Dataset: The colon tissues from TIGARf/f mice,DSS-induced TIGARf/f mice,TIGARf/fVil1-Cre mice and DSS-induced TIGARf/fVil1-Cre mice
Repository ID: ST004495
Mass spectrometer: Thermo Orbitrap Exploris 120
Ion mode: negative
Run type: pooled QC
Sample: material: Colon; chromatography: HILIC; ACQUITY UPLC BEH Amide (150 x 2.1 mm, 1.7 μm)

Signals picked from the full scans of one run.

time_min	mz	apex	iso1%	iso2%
5.58	276.109	5.2e4	-	-
5.58	168.067	5.1e4	-	-
5.58	320.997	4.8e4	-	-
5.58	298.130	4.5e4	-	-
5.58	312.013	3.9e4	-	-
5.58	185.046	3.9e4	-	-
5.58	161.045	3.8e4	-	-
5.58	215.104	3.3e4	-	-
5.58	268.130	3.2e4	-	-
5.58	202.939	3.1e4	-	-
5.58	239.129	2.4e4	-	-
5.58	184.984	2.3e4	-	-
5.58	230.047	2.2e4	-	-
5.58	225.061	2.2e4	-	-
5.58	199.001	3.8e4	-	-
5.59	152.996	2.2e5	-	-
5.59	250.975	2.9e4	-	-
5.60	159.965	1.9e5	-	-
5.60	216.082	2.4e4	-	-
5.60	172.986	2.3e4	-	-
5.60	217.066	2.1e4	-	-
5.60	230.924	2.1e4	-	-
5.61	240.952	1.3e5	-	-
5.61	203.087	7.0e4	-	-
5.61	338.928	5.4e4	-	-
5.61	258.964	4.1e4	-	-
5.61	158.980	2.5e4	-	-
5.61	353.209	2.3e4	-	-
5.61	237.952	2.1e4	-	-
5.62	187.002	6.2e4	-	-
5.62	356.940	3.6e4	-	-
5.63	183.016	4.1e4	-	-
5.63	185.981	4.0e4	-	-
5.63	227.074	2.8e4	-	-
5.64	161.022	4.6e4	-	-
5.64	336.971	2.0e5	9	13
5.65	195.045	5.6e4	-	-
5.65	224.978	2.5e4	-	-
5.66	197.093	6.4e4	11	-
5.66	294.960	3.3e4	-	-
5.66	249.150	1.0e5	15	-
5.66	320.997	7.4e4	-	-
5.66	186.067	4.0e4	-	-
5.66	268.130	2.2e4	-	-
5.66	168.067	2.1e4	-	-
5.67	294.987	1.3e5	10	-
5.67	191.984	7.7e4	-	-
5.67	298.130	5.7e4	15	-
5.67	242.103	5.3e4	17	-
5.67	233.087	4.3e4	-	-
5.67	171.066	2.5e4	-	-
5.67	239.129	2.5e4	-	-
5.67	190.083	2.4e4	-	-
5.67	195.139	2.3e4	-	-
5.67	363.093	2.2e4	-	-
5.67	244.083	2.0e5	11	5
5.67	328.045	1.3e5	-	-
5.67	287.994	1.3e5	15	-
5.67	163.061	1.1e5	-	-
5.67	192.955	7.5e4	-	-
5.67	263.097	6.3e4	14	-
5.67	312.014	5.2e4	-	-
5.67	222.953	5.2e4	-	-
5.67	183.028	4.6e4	-	-
5.67	276.109	3.9e4	-	-
5.67	189.067	2.9e4	-	-
5.67	241.119	2.9e4	-	-
5.67	235.121	2.2e4	-	-
5.67	265.075	2.2e4	-	-
5.69	170.046	1.7e5	10	-
5.69	184.062	1.3e5	-	-
5.69	154.051	1.1e5	8	-
5.69	368.223	5.6e4	-	-
5.69	176.960	5.5e4	-	-
5.69	209.155	5.4e4	-	-
5.69	173.057	3.9e4	-	-
5.69	191.067	3.6e4	-	-
5.69	194.067	3.4e4	-	-
5.69	171.027	3.3e4	-	-
5.69	202.072	3.2e4	-	-
5.69	317.977	2.3e4	-	-
5.69	188.083	2.2e4	-	-
5.70	161.046	1.8e5	8	-
5.70	263.059	1.7e5	8	-
5.70	203.094	8.1e4	11	-
5.70	281.070	7.9e4	-	-
5.70	262.093	7.4e4	-	-
5.70	222.030	6.3e4	-	-
5.70	253.145	6.0e4	-	-
5.70	186.997	5.1e4	-	-
5.70	195.087	4.5e4	-	-
5.70	293.176	4.5e4	-	-
5.70	214.049	4.4e4	-	-
5.70	193.087	3.6e4	-	-
5.70	177.041	3.3e4	-	-
5.70	323.044	3.3e4	-	-
5.70	269.140	3.1e4	-	-
5.70	211.929	2.4e4	-	-
5.70	191.038	2.2e4	-	-
5.70	228.085	2.1e4	-	-
5.71	296.135	2.1e5	13	-
5.71	269.088	1.4e5	-	-
5.71	172.958	9.5e4	-	-
5.71	201.049	9.4e4	-	-
5.71	231.946	4.4e4	-	-
5.71	281.088	4.2e4	-	-
5.71	238.948	3.5e4	-	-
5.72	152.996	1.2e5	-	-
5.72	204.078	1.1e5	12	-
5.72	170.007	6.0e4	-	-
5.72	152.058	5.5e4	-	-
5.72	283.029	4.1e4	-	-
5.72	233.943	3.3e4	-	-
5.72	162.940	2.6e4	-	-
5.72	196.025	2.3e4	-	-
5.72	278.987	2.1e4	-	-
5.73	151.018	8.4e4	-	-
5.73	184.098	6.2e4	-	-
5.73	307.084	2.3e4	-	-
5.73	194.989	2.1e4	-	-
5.74	166.029	2.4e5	-	-
5.74	305.023	2.1e5	9	-
5.74	299.006	1.4e5	9	-
5.74	179.997	1.1e5	-	-
5.74	196.994	8.7e4	-	-
5.74	387.026	8.7e4	11	-
5.74	154.947	8.4e4	-	-
5.74	325.089	8.2e4	-	-
5.74	314.065	7.8e4	-	-
5.74	162.982	5.1e4	-	-
5.74	232.925	4.1e4	-	-
5.74	255.072	3.8e4	-	-
5.74	381.009	3.0e4	-	-
5.74	156.053	2.9e4	-	-
5.74	293.049	2.6e4	-	-
5.74	273.150	2.3e4	-	-
5.74	263.013	2.0e4	-	-
5.75	341.083	2.4e5	11	3
5.75	367.105	2.4e5	14	-
5.75	396.218	9.2e4	-	-
5.75	242.052	6.2e4	-	-
5.75	366.108	5.8e4	-	-
5.75	229.008	5.5e4	-	-
5.75	239.077	4.1e4	-	-
5.75	275.054	2.5e4	-	-
5.75	205.053	2.4e4	-	-
5.76	304.071	1.8e5	-	-
5.76	188.014	1.3e5	-	-
5.76	221.984	6.6e4	-	-
5.76	291.027	5.8e4	-	-
5.76	184.010	4.3e4	-	-
5.76	225.088	2.8e4	-	-
5.76	219.051	2.6e4	-	-
5.76	246.062	2.3e4	-	-
5.77	364.091	2.5e5	-	-
5.77	278.981	1.5e5	13	-
5.77	261.979	7.1e4	-	-
5.77	332.077	6.5e4	-	-
5.77	198.008	4.9e4	-	-
5.77	166.018	4.0e4	-	-
5.77	191.020	2.4e4	-	-
5.77	300.967	2.4e4	-	-
5.78	281.997	1.5e5	8	5
5.78	165.019	1.3e5	-	-
5.78	205.922	8.9e4	-	-
5.78	346.990	6.4e4	-	-
5.78	352.987	6.2e4	-	-
5.78	223.933	5.2e4	-	-
5.78	304.035	4.4e4	-	-
5.78	292.967	4.2e4	-	-
5.78	226.953	4.1e4	-	-
5.78	152.002	3.8e4	-	-
5.78	268.013	3.7e4	-	-
5.78	153.982	3.4e4	-	-
5.78	206.049	2.4e4	-	-
5.78	396.005	2.3e4	-	-
5.78	310.977	2.3e4	-	-
5.79	194.906	7.5e4	-	-
5.79	272.883	3.5e4	-	-
5.79	322.115	3.0e4	-	-
5.79	160.935	2.9e4	-	-
5.79	165.041	2.9e4	-	-
5.79	287.947	2.1e4	-	-
5.80	217.083	1.1e5	-	-
5.80	350.109	5.5e4	-	-
5.80	259.013	4.0e4	-	-
5.80	375.949	3.8e4	-	-
5.80	297.973	3.6e4	-	-
5.81	387.107	1.3e5	12	-
5.81	231.023	6.0e4	-	-
5.81	353.006	5.7e4	-	-
5.81	291.027	5.2e4	-	-
5.81	293.042	4.3e4	-	-
5.81	197.155	4.1e4	15	-
5.81	340.019	3.8e4	-	-
5.81	224.056	3.4e4	-	-
5.81	346.081	3.3e4	-	-
5.81	241.145	3.0e4	-	-
5.81	259.982	2.5e4	-	-
5.81	209.983	2.3e4	-	-
